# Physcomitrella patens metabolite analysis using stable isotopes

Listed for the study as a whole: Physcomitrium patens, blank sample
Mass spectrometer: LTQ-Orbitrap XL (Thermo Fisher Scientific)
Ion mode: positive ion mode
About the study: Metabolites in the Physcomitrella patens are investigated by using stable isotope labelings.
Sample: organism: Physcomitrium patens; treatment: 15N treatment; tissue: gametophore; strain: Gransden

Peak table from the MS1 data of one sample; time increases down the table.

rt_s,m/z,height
1428,163.133,4.4e5
1428,1047.460,3.9e5
1428,404.155,2.3e5
1428,373.186,1.9e5
1428,898.428,1.6e5
1428,427.232,1.6e5
1428,159.815,1.6e5
1428,180.159,1.4e5
1429,426.233,9.6e5
1429,1273.525,7.5e5
1429,1278.516,6.3e5
1429,639.286,3.4e5
1429,155.107,3.3e5
1429,433.171,2.9e5
1429,635.293,2.2e5
1429,657.291,2.0e5
1429,1043.471,2.0e5
1429,635.242,1.9e5
1429,869.323,1.9e5
1429,635.252,1.7e5
1429,434.667,1.7e5
1429,1269.536,1.6e5
1429,865.335,1.6e5
1429,1272.527,1.5e5
1429,868.326,1.5e5
1429,217.147,1.4e5
1431,435.165,3.6e5
1431,318.139,2.9e5
1431,387.214,1.8e5
1432,439.163,6.7e5
1432,241.204,5.1e5
1432,374.145,3.7e5
1432,515.280,1.4e5
1434,639.238,3.6e5
1434,639.281,3.2e5
1434,498.189,2.9e5
1434,995.371,2.6e5
1434,625.298,1.5e5
1434,403.160,1.4e5
1435,551.174,7.8e5
